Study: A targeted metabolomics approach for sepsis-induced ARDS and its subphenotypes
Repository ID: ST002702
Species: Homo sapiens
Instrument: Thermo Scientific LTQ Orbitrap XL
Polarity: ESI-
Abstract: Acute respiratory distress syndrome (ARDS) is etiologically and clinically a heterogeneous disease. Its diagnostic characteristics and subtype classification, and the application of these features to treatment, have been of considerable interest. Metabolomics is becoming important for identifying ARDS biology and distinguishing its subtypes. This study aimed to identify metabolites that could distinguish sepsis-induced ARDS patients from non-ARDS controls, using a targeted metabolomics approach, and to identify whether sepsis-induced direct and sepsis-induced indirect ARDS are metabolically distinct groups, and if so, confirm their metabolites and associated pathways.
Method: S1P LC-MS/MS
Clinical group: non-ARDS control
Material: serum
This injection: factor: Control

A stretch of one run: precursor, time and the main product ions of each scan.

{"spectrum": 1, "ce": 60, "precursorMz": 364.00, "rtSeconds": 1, "mz": [77.16, 77.18, 77.19, 77.20, 93.38, 93.40, 93.41, 101.35, 101.38, 105.67, 105.68, 115.26, 115.28, 115.31, 115.32, 145.91, 145.94, 145.96, 158.98, 164.93, 166.92, 307.12], "height": [272, 299, 408, 380, 295, 436, 361, 334, 269, 278, 562, 309, 373, 640, 410, 364, 558, 320, 336, 999, 331, 312]}

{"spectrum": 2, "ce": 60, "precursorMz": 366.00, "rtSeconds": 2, "mz": [66.05, 77.19, 77.20, 93.39, 93.40, 93.41, 93.42, 96.88, 100.00, 105.67, 105.69, 108.03, 115.29, 115.31, 115.32, 115.34, 145.91, 145.94, 145.97, 166.92, 190.62, 307.12], "height": [547, 511, 484, 453, 588, 429, 511, 500, 428, 441, 879, 484, 568, 884, 426, 671, 516, 999, 510, 580, 439, 528]}

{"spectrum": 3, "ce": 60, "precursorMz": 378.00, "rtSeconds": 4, "mz": [66.05, 77.19, 93.39, 100.00, 101.34, 105.68, 108.03, 115.30, 145.93, 174.96, 373.58], "height": [68, 122, 136, 63, 118, 161, 62, 173, 161, 999, 90]}

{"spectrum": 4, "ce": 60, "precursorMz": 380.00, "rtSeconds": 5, "mz": [77.19, 77.20, 92.93, 93.38, 93.40, 94.93, 101.34, 101.37, 105.68, 115.28, 115.30, 115.32, 145.93, 152.88, 174.96, 185.99, 261.07, 262.08, 311.14, 319.03, 320.03, 321.03], "height": [288, 265, 632, 253, 313, 903, 285, 244, 365, 271, 460, 365, 443, 282, 999, 445, 874, 257, 867, 529, 251, 632]}

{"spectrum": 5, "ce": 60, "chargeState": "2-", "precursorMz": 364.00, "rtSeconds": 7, "mz": [77.19, 92.93, 93.38, 93.39, 94.93, 102.96, 105.68, 115.28, 115.30, 115.32, 145.92, 145.95, 168.84, 170.83, 183.10, 185.99, 187.99, 228.90, 246.96, 307.12, 349.17, 373.57], "height": [154, 999, 134, 197, 333, 553, 256, 153, 263, 163, 239, 141, 154, 207, 196, 513, 285, 215, 347, 550, 518, 145]}

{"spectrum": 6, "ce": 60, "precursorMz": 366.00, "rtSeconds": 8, "mz": [77.17, 77.18, 92.93, 93.38, 93.39, 94.93, 96.96, 101.33, 105.68, 115.28, 115.30, 115.32, 145.90, 145.92, 170.83, 185.99, 187.99, 192.99, 246.96, 263.13, 307.12, 349.17], "height": [380, 392, 537, 389, 403, 555, 276, 376, 538, 398, 601, 337, 385, 532, 443, 622, 644, 373, 309, 369, 999, 276]}

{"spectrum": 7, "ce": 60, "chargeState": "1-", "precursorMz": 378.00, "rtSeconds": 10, "mz": [77.18, 77.19, 92.93, 93.37, 93.39, 93.40, 94.93, 101.34, 105.68, 115.27, 115.30, 115.32, 144.87, 145.92, 145.95, 146.87, 150.89, 167.02, 168.99, 224.93, 261.07, 319.03], "height": [197, 156, 641, 151, 194, 164, 273, 169, 226, 188, 262, 190, 999, 278, 147, 415, 160, 524, 311, 152, 257, 302]}

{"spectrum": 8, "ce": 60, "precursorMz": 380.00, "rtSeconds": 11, "mz": [77.19, 77.20, 92.93, 93.38, 93.40, 93.41, 94.93, 101.34, 101.37, 105.68, 115.28, 115.30, 115.32, 144.87, 145.92, 145.96, 146.87, 167.02, 205.03, 224.91, 226.90, 284.98], "height": [196, 244, 247, 191, 225, 220, 215, 220, 180, 296, 209, 314, 258, 867, 317, 188, 999, 571, 214, 815, 194, 202]}

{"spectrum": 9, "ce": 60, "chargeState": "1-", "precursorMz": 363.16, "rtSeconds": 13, "mz": [66.05, 77.18, 77.19, 92.93, 93.38, 93.39, 93.40, 101.34, 101.35, 105.67, 105.68, 105.70, 115.28, 115.30, 115.32, 145.92, 145.95, 167.02, 178.96, 185.99, 190.60, 363.17], "height": [228, 263, 329, 223, 223, 317, 227, 242, 228, 225, 445, 241, 324, 485, 351, 457, 297, 285, 315, 509, 242, 999]}

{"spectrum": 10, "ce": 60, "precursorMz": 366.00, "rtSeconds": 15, "mz": [66.05, 77.17, 77.18, 77.19, 86.33, 93.38, 93.39, 93.40, 100.00, 101.33, 101.36, 105.66, 105.68, 105.70, 115.28, 115.30, 115.32, 145.92, 145.95, 183.96, 190.59, 307.12], "height": [459, 478, 535, 583, 359, 471, 622, 473, 366, 456, 435, 358, 772, 375, 492, 771, 611, 783, 367, 999, 408, 361]}

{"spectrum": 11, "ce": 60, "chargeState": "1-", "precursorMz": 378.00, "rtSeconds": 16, "mz": [66.05, 77.18, 92.93, 93.39, 101.36, 105.68, 108.03, 115.27, 115.30, 115.32, 144.87, 145.92, 168.99, 224.91, 373.56], "height": [571, 474, 398, 609, 529, 837, 439, 494, 740, 552, 999, 842, 769, 685, 424]}

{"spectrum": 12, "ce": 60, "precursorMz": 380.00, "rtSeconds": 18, "mz": [66.05, 77.18, 93.38, 93.39, 101.32, 105.68, 108.03, 115.27, 115.29, 144.87, 145.91, 146.87, 224.91, 373.55], "height": [440, 436, 326, 364, 370, 528, 332, 455, 566, 563, 585, 634, 999, 308]}

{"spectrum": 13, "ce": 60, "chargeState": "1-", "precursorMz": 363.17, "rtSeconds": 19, "mz": [66.05, 77.16, 77.18, 77.19, 86.33, 93.37, 93.38, 93.40, 100.00, 101.32, 105.66, 105.67, 105.69, 106.07, 115.27, 115.29, 115.31, 145.89, 145.91, 145.94, 307.12, 363.17], "height": [140, 144, 166, 135, 111, 128, 163, 127, 117, 179, 164, 268, 135, 127, 200, 242, 174, 154, 233, 143, 183, 999]}

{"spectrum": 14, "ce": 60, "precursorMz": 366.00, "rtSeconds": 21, "mz": [66.05, 77.18, 77.18, 77.19, 93.38, 93.39, 93.40, 100.00, 101.34, 101.36, 104.19, 105.67, 105.68, 115.27, 115.29, 115.29, 115.31, 145.92, 145.95, 183.96, 307.12, 364.17], "height": [436, 404, 404, 454, 370, 472, 384, 407, 350, 373, 392, 385, 616, 344, 401, 645, 539, 655, 447, 999, 382, 715]}

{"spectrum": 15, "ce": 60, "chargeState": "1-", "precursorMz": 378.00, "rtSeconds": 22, "mz": [66.05, 77.17, 93.39, 96.88, 100.00, 101.34, 105.68, 106.07, 108.03, 115.30, 115.32, 144.87, 145.92, 373.57], "height": [637, 628, 712, 493, 500, 534, 979, 536, 547, 896, 620, 999, 982, 687]}

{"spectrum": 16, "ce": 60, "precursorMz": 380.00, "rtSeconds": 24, "mz": [66.05, 77.17, 77.19, 77.20, 93.38, 93.39, 93.41, 100.00, 101.33, 101.36, 105.68, 115.28, 115.30, 115.32, 115.32, 144.87, 145.90, 145.92, 145.93, 146.87, 224.91, 373.56], "height": [545, 659, 723, 739, 573, 799, 539, 501, 736, 633, 935, 639, 999, 565, 624, 736, 475, 818, 836, 960, 500, 529]}

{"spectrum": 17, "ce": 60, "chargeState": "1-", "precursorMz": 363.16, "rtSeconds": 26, "mz": [66.05, 77.18, 83.11, 93.39, 100.00, 101.33, 101.36, 105.68, 108.03, 115.30, 145.92, 307.12, 363.17], "height": [109, 161, 94, 187, 96, 169, 134, 218, 99, 260, 230, 138, 999]}

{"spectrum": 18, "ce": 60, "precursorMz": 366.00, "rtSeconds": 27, "mz": [66.05, 77.17, 77.18, 93.39, 96.88, 100.00, 101.33, 105.68, 108.03, 115.30, 145.93, 307.12, 349.17, 364.17], "height": [471, 479, 545, 538, 384, 462, 455, 999, 391, 878, 828, 590, 384, 480]}

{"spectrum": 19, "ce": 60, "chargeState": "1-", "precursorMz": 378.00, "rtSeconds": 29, "mz": [66.05, 77.20, 93.40, 93.41, 100.00, 101.34, 105.68, 105.70, 115.28, 115.30, 115.32, 144.87, 145.93, 145.96, 146.87, 190.60, 373.58], "height": [514, 523, 549, 512, 546, 488, 843, 522, 574, 957, 644, 999, 910, 537, 471, 501, 598]}

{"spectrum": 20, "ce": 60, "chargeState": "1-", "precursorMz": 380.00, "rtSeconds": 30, "mz": [66.05, 77.19, 93.39, 93.41, 100.00, 101.33, 105.68, 115.30, 115.32, 144.87, 145.93, 146.87, 373.56], "height": [555, 550, 572, 558, 594, 466, 816, 802, 654, 999, 765, 835, 507]}

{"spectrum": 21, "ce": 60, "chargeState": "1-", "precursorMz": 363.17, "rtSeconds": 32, "mz": [66.05, 77.17, 77.18, 77.19, 86.33, 93.37, 93.39, 93.40, 100.00, 101.33, 101.36, 105.68, 115.27, 115.29, 115.32, 145.89, 145.92, 145.95, 190.59, 307.12, 349.17, 363.17], "height": [201, 290, 373, 325, 199, 256, 391, 309, 238, 349, 269, 418, 366, 519, 396, 300, 528, 279, 246, 327, 221, 999]}

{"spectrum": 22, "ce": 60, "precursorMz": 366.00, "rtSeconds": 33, "mz": [66.05, 77.17, 93.40, 100.00, 101.33, 105.68, 115.29, 115.30, 115.32, 145.92, 307.12], "height": [719, 852, 825, 592, 932, 943, 876, 955, 748, 999, 968]}

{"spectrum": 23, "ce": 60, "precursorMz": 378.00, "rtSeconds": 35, "mz": [66.05, 77.19, 93.41, 100.00, 101.36, 105.68, 108.03, 115.30, 144.87, 145.92, 146.87, 373.57], "height": [493, 743, 747, 464, 567, 826, 430, 999, 721, 965, 504, 640]}

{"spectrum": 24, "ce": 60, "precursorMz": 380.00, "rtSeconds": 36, "mz": [66.05, 77.17, 77.20, 93.39, 100.00, 101.34, 105.68, 108.03, 115.28, 115.30, 144.87, 145.90, 145.93, 146.87, 373.57], "height": [484, 519, 582, 727, 421, 552, 953, 421, 713, 999, 779, 578, 959, 672, 537]}

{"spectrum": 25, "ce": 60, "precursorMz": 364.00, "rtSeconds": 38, "mz": [66.05, 77.17, 77.18, 77.20, 93.38, 93.39, 93.41, 97.79, 100.00, 101.34, 101.37, 105.68, 105.70, 115.28, 115.30, 115.32, 145.90, 145.93, 145.96, 164.93, 190.60, 307.12], "height": [515, 518, 567, 664, 557, 708, 570, 356, 405, 573, 495, 975, 496, 773, 896, 772, 530, 999, 654, 638, 399, 552]}

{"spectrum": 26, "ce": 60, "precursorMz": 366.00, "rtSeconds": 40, "mz": [66.05, 77.19, 93.40, 100.00, 105.69, 108.03, 115.30, 115.33, 145.93, 145.96, 307.12, 349.17], "height": [618, 611, 700, 662, 965, 564, 999, 741, 866, 639, 890, 551]}

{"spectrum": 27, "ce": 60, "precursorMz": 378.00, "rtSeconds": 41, "mz": [66.05, 77.18, 77.19, 77.20, 86.34, 93.40, 93.41, 101.35, 105.67, 105.68, 115.28, 115.30, 115.31, 115.32, 144.87, 145.90, 145.93, 145.94, 145.96, 174.96, 190.61, 373.59], "height": [439, 432, 602, 581, 460, 733, 540, 450, 476, 921, 523, 999, 447, 661, 508, 549, 959, 443, 589, 500, 490, 509]}

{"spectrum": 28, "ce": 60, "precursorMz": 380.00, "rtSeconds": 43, "mz": [66.05, 77.19, 93.40, 100.00, 105.69, 115.31, 115.33, 144.87, 145.94, 146.87, 174.96, 373.60], "height": [687, 625, 806, 697, 882, 989, 710, 546, 999, 624, 758, 715]}

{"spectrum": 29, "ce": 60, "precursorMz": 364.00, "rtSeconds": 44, "mz": [66.05, 77.18, 77.19, 77.20, 93.39, 93.40, 93.41, 101.35, 105.67, 105.69, 105.70, 115.29, 115.31, 115.32, 115.33, 145.91, 145.94, 145.97, 164.93, 190.62, 307.12, 349.17], "height": [425, 518, 602, 558, 474, 775, 484, 539, 454, 855, 375, 542, 999, 386, 620, 462, 914, 492, 891, 423, 630, 365]}

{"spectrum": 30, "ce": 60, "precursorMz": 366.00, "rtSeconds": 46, "mz": [66.05, 77.21, 93.41, 100.00, 101.39, 105.69, 115.32, 145.94, 190.63, 307.12], "height": [484, 648, 672, 371, 478, 915, 999, 921, 411, 477]}
